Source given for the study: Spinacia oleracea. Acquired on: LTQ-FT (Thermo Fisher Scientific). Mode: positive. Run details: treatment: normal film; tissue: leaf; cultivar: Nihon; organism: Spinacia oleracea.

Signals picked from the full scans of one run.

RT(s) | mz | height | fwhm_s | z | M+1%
3280 | 691.053 | 9.2e3 | 15 | - | -
3285 | 747.507 | 2.4e4 | 27 | 1 | 46
3285 | 996.629 | 1.5e4 | 29 | 1 | 60
3285 | 909.560 | 9.0e3 | 27 | 1 | 56
3287 | 1134.750 | 1.4e4 | 39 | - | -
3287 | 940.601 | 1.2e4 | 27 | - | -
3287 | 1265.697 | 1.2e4 | 27 | - | -
3287 | 979.613 | 1.0e4 | 27 | 1 | 58
3289 | 993.630 | 1.2e4 | 25 | 1 | 57
3289 | 350.118 | 9.1e3 | 33 | - | -
3291 | 928.593 | 1.2e4 | 33 | 1 | 24
3291 | 1284.593 | 8.3e3 | 27 | - | -
3291 | 1258.671 | 8.3e3 | 27 | 1 | 86
3291 | 1266.198 | 8.0e3 | 27 | - | -
3293 | 1286.591 | 9.7e3 | 27 | - | -
3295 | 931.542 | 1.8e4 | 27 | 1 | 51
3295 | 1264.694 | 8.2e3 | 29 | 2 | 198
3297 | 236.184 | 1.7e4 | 17 | - | -
3297 | 1105.657 | 1.4e4 | 10 | - | -
3303 | 394.898 | 2.4e4 | 16 | - | -
3303 | 545.945 | 2.3e4 | 7 | 3 | 50
3303 | 921.407 | 2.3e4 | 12 | - | -
3303 | 425.277 | 2.3e4 | 12 | - | -
3303 | 625.276 | 1.7e4 | 5 | 1 | 49
3303 | 394.893 | 1.4e4 | 14 | - | -
3303 | 269.804 | 1.3e4 | 9 | 3 | 40
3303 | 539.599 | 1.2e4 | 10 | - | -
3303 | 270.310 | 1.2e4 | 12 | - | -
3303 | 378.030 | 1.1e4 | 9 | 1 | 40
3303 | 269.798 | 1.1e4 | 12 | - | -
3303 | 460.706 | 9.8e3 | 16 | - | -
3303 | 808.405 | 9.3e3 | 5 | 1 | 71
3303 | 154.173 | 8.5e3 | 7 | - | -
3303 | 425.272 | 8.4e3 | 18 | - | -
3303 | 539.581 | 7.6e3 | 14 | - | -
3304 | 691.030 | 2.7e4 | 13 | - | -
3304 | 614.251 | 2.6e4 | 14 | - | -
3304 | 551.353 | 2.4e4 | 7 | 2 | 71
3304 | 552.828 | 2.1e4 | 13 | - | -
3304 | 1382.029 | 1.8e4 | 9 | - | -
3304 | 921.370 | 1.8e4 | 7 | - | -
3304 | 394.885 | 1.6e4 | 8 | - | -
3304 | 1114.557 | 1.5e4 | 7 | 2 | 99
3304 | 425.249 | 1.5e4 | 9 | - | -
3304 | 626.346 | 1.4e4 | 19 | - | -
3304 | 1450.812 | 1.4e4 | 10 | 1 | 84
3304 | 394.876 | 1.4e4 | 9 | - | -
3304 | 359.735 | 1.4e4 | 9 | - | -
3304 | 539.591 | 1.3e4 | 14 | - | -
3304 | 215.843 | 1.3e4 | 9 | - | -
3304 | 425.260 | 1.3e4 | 8 | - | -
3304 | 502.572 | 1.3e4 | 13 | - | -
3304 | 1080.220 | 1.2e4 | 8 | 3 | 254
3304 | 304.645 | 1.2e4 | 31 | - | -
3304 | 615.405 | 1.2e4 | 8 | - | -
3304 | 553.262 | 1.1e4 | 10 | 3 | 160
3304 | 270.143 | 1.1e4 | 8 | 3 | 41
3304 | 460.686 | 1.1e4 | 10 | - | -
3304 | 359.741 | 1.1e4 | 12 | - | -
3304 | 405.708 | 1.1e4 | 21 | - | -
3304 | 215.841 | 1.1e4 | 9 | - | -
3304 | 359.730 | 1.1e4 | 10 | - | -
3304 | 179.868 | 1.1e4 | 13 | - | -
3304 | 269.801 | 1.1e4 | 10 | 3 | 50
3304 | 460.692 | 1.0e4 | 17 | - | -
3304 | 539.610 | 9.4e3 | 12 | - | -
3304 | 736.383 | 8.6e3 | 8 | - | -
3304 | 570.326 | 8.2e3 | 7 | - | -
3304 | 381.036 | 8.2e3 | 7 | - | -
3304 | 269.805 | 8.1e3 | 14 | 3 | 66
3304 | 179.867 | 8.0e3 | 12 | - | -
3304 | 179.869 | 7.7e3 | 12 | - | -
3306 | 691.044 | 2.9e4 | 10 | - | -
3306 | 614.263 | 2.5e4 | 12 | - | -
3306 | 203.098 | 2.3e4 | 8 | 3 | 25
3306 | 789.759 | 2.2e4 | 9 | - | -
3306 | 552.835 | 2.0e4 | 7 | - | -
3306 | 534.938 | 2.0e4 | 8 | 3 | 82
3306 | 502.579 | 1.5e4 | 14 | - | -
3306 | 460.698 | 1.3e4 | 8 | - | -
3306 | 394.881 | 1.2e4 | 21 | - | -
3306 | 1118.117 | 1.0e4 | 8 | - | -
3306 | 425.267 | 1.0e4 | 20 | - | -
3306 | 425.255 | 1.0e4 | 19 | - | -
3306 | 368.555 | 7.8e3 | 10 | - | -
3308 | 552.846 | 1.3e4 | 24 | - | -
3310 | 267.951 | 1.6e4 | 14 | - | -
3310 | 265.954 | 1.5e4 | 9 | - | -
3310 | 691.055 | 1.3e4 | 19 | - | -
3310 | 614.273 | 1.3e4 | 24 | - | -
3315 | 808.410 | 1.4e4 | 16 | - | -
3315 | 680.350 | 1.0e4 | 11 | - | -
3315 | 819.418 | 8.3e3 | 11 | - | -
3317 | 625.278 | 1.1e4 | 36 | - | -
3319 | 691.068 | 1.5e4 | 7 | - | -
3319 | 614.290 | 1.4e4 | 11 | - | -
3319 | 789.794 | 1.2e4 | 7 | - | -
3319 | 552.859 | 1.2e4 | 7 | - | -
3319 | 502.600 | 9.5e3 | 7 | - | -
3319 | 394.902 | 9.3e3 | 7 | - | -
3319 | 460.718 | 8.7e3 | 6 | - | -
3319 | 425.278 | 8.3e3 | 7 | - | -
3321 | 691.080 | 7.8e3 | 11 | - | -
3326 | 812.424 | 2.8e4 | 23 | - | -
3326 | 270.145 | 2.1e4 | 31 | - | -
3326 | 203.098 | 2.1e4 | 34 | - | -
3326 | 270.313 | 1.7e4 | 19 | - | -
3326 | 405.216 | 1.3e4 | 19 | - | -
3326 | 691.074 | 9.9e3 | 12 | - | -
3326 | 405.466 | 9.7e3 | 13 | - | -
3326 | 267.951 | 9.6e3 | 16 | - | -
3326 | 552.865 | 8.5e3 | 8 | - | -
3326 | 822.408 | 8.2e3 | 38 | - | -
3334 | 270.145 | 9.0e3 | 23 | - | -
3340 | 691.044 | 8.0e3 | 26 | - | -
3355 | 614.275 | 9.4e3 | 10 | - | -
3355 | 691.059 | 8.9e3 | 17 | - | -
3369 | 270.313 | 7.9e3 | 22 | - | -
3383 | 270.145 | 1.0e4 | 32 | 3 | 29
